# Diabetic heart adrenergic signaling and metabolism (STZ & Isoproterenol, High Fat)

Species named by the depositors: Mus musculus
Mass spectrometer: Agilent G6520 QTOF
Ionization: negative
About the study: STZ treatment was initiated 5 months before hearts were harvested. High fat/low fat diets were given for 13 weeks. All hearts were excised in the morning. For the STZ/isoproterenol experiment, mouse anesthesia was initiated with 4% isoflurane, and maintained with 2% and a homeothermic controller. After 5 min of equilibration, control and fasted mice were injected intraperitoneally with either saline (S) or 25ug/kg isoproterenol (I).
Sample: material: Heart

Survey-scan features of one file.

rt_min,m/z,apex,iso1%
9.45,198.963,2.1e3,-
9.47,141.018,1.3e4,-
9.47,410.822,2.3e3,-
9.49,228.933,5.5e3,-
9.49,304.858,4.6e3,-
9.49,198.894,4.5e3,-
9.49,286.893,4.3e3,-
9.49,162.961,2.4e3,-
9.49,400.869,2.0e3,-
9.49,334.898,1.9e3,-
9.50,188.940,1.3e4,-
9.50,238.886,4.0e3,-
9.50,176.984,3.5e3,-
9.55,392.857,2.1e3,-
9.57,344.851,2.2e3,-
9.59,248.896,3.0e3,-
9.60,164.979,2.2e3,-
9.62,352.864,3.4e3,-
9.65,116.966,5.2e3,-
9.65,180.928,4.7e3,-
9.65,240.883,2.9e3,-
9.79,200.890,3.0e3,-
9.84,247.049,3.0e3,-
9.93,258.849,3.6e3,-
9.95,256.853,3.8e3,-
10.02,197.809,1.9e3,-
10.03,92.929,4.1e3,-
10.03,150.887,2.2e3,-
10.03,286.906,2.0e3,-
10.05,94.926,2.7e3,-
10.05,208.936,1.9e3,-
10.07,268.801,1.9e3,-
10.07,316.809,1.8e3,-
10.08,152.884,2.2e3,-
10.08,195.811,1.8e3,-
10.10,136.893,3.3e3,-
10.10,194.909,2.7e3,-
10.18,240.883,2.4e3,-
10.28,233.045,1.8e3,-
10.28,248.895,1.8e3,-
10.30,294.905,2.2e3,-
10.32,188.940,9.3e3,-
10.32,352.863,2.0e3,-
10.42,286.896,2.5e3,-
10.43,228.933,3.0e3,-
10.68,345.091,1.9e3,-
10.73,437.089,1.3e4,21
10.73,459.071,1.9e3,24
11.18,635.210,2.1e3,-
11.44,194.908,2.2e3,-
11.58,163.026,2.8e3,-
11.78,327.028,1.8e3,-
11.83,247.043,5.6e3,-
12.02,197.809,2.1e3,-
12.06,274.053,3.4e3,17
12.11,470.258,1.8e3,-
12.17,249.039,2.6e3,-
12.47,345.091,3.7e3,27
12.57,433.296,2.7e3,33
12.57,327.025,2.0e3,-
12.62,325.028,3.9e3,-
12.84,195.050,2.0e3,-
13.47,503.276,1.8e3,-
13.65,161.843,1.9e3,-
13.67,347.092,1.8e3,-
13.80,288.910,3.2e3,-
13.98,208.936,6.7e3,-
13.98,274.055,2.5e3,-
14.00,232.926,1.6e4,-
14.00,210.933,3.3e3,-
14.03,233.926,2.8e3,-
14.06,286.913,6.4e3,-
14.10,234.923,3.1e3,-
14.11,174.958,2.1e3,-
14.23,578.014,7.9e3,23
14.23,598.015,2.8e3,27
14.23,736.034,2.7e3,29
14.25,720.061,2.0e4,29
14.25,576.031,3.8e3,20
14.25,598.011,3.5e3,21
14.25,272.959,2.6e3,-
14.25,706.066,2.6e3,29
14.25,584.018,1.8e3,-
14.26,540.056,6.7e5,18
14.26,662.103,6.2e4,26
14.26,562.037,4.9e4,20
14.26,408.013,4.9e3,-
14.26,684.083,4.6e3,32
14.26,619.996,4.0e3,23
14.26,426.024,3.6e3,18
14.26,328.046,3.6e3,-
14.28,993.655,3.6e3,72
14.28,346.060,2.0e3,-
14.28,724.072,2.0e3,33
14.35,194.909,4.9e3,-
14.49,274.053,2.2e3,-
14.51,247.044,2.9e3,-
14.61,233.926,2.6e3,-
14.91,247.044,3.7e3,-
15.54,503.278,2.1e3,-
15.56,247.043,3.1e3,-
15.67,390.255,1.8e3,-
15.79,258.924,3.1e3,-
15.92,274.054,2.3e3,-
16.09,581.369,2.1e3,-
16.14,434.299,2.9e3,-
16.20,258.923,3.3e3,-
16.35,447.276,2.7e3,-
16.57,274.054,2.0e3,-
16.60,345.092,2.6e3,22
16.68,489.281,3.4e3,-
16.72,449.292,3.1e3,-
16.78,325.025,3.7e3,-
16.95,488.286,2.0e3,-
17.01,503.278,2.2e3,-
17.03,198.955,2.0e3,-
17.08,174.960,1.9e3,-
17.11,433.298,8.1e3,-
17.36,174.959,1.8e3,-
17.41,435.285,2.0e3,-
17.58,272.885,2.0e3,-
17.64,407.282,8.1e3,-
17.64,461.273,5.3e3,-
17.66,268.903,2.3e3,-
17.68,136.938,3.4e3,-
17.69,462.274,1.8e3,-
17.73,463.274,2.6e3,-
17.74,487.285,5.3e3,-
17.79,408.283,2.4e3,-
17.79,807.991,1.9e3,-
17.81,214.915,2.8e3,-
17.83,196.905,2.4e3,-
18.06,390.255,1.9e3,-
18.06,366.888,1.9e3,-
18.11,286.913,1.5e4,-
18.19,210.933,4.9e3,-
18.23,275.221,2.4e3,-
18.24,208.936,1.1e4,-
18.26,390.255,1.8e3,-
18.32,292.893,5.8e3,-
18.34,233.926,6.0e3,-
18.36,234.924,5.5e3,-
18.39,310.904,3.6e3,-
18.46,154.949,9.1e3,-
18.46,258.923,4.0e3,-
18.49,287.913,3.0e3,-
18.51,288.911,7.5e3,18
18.54,172.959,1.6e4,-
18.54,174.958,2.2e3,-
18.56,364.891,3.4e3,-
18.57,232.926,3.6e4,-
18.61,173.959,2.1e3,-
18.64,173.081,1.8e3,-
18.66,336.900,2.3e3,-
18.67,198.955,2.6e3,-
18.67,572.082,2.0e3,-
18.72,139.004,3.9e3,-
18.74,586.099,2.2e3,-
18.76,172.966,9.7e3,-
18.76,175.050,7.6e3,-
18.76,134.901,1.9e3,-
18.81,115.011,7.2e4,5
18.81,236.996,1.6e4,-
18.81,276.032,3.3e3,23
18.81,154.999,3.1e3,-
18.81,542.076,2.2e3,28
18.82,133.022,2.1e5,5
18.82,275.031,3.1e4,10
18.82,71.021,1.5e4,5
18.82,314.972,1.1e4,-
18.82,274.034,7.3e3,-
18.82,235.999,4.3e3,-
18.82,309.001,3.6e3,-
18.82,279.044,3.5e3,-
18.84,137.035,1.4e4,-
18.84,408.288,2.1e3,32
18.84,159.019,2.1e3,-
18.86,712.141,4.1e3,30
18.86,198.962,2.6e3,-
18.87,696.146,8.9e3,28
18.87,237.997,2.2e3,-
18.89,433.298,6.5e3,-
18.94,258.929,3.6e3,-
18.94,313.972,1.9e3,-
18.95,288.915,2.7e3,-
18.95,198.958,2.7e3,-
18.97,678.098,5.6e3,27
18.97,720.107,4.8e3,27
18.97,208.938,4.3e3,-
18.97,714.120,3.9e3,31
18.99,698.125,3.6e4,28
18.99,286.970,4.1e3,-
19.00,481.011,3.3e3,-
19.02,229.013,1.3e5,6
19.02,459.033,3.6e4,12
19.02,96.971,2.8e4,-
19.02,384.969,1.7e4,19
19.02,138.981,1.6e4,2
19.02,270.968,1.0e4,12
19.02,306.991,1.0e4,13
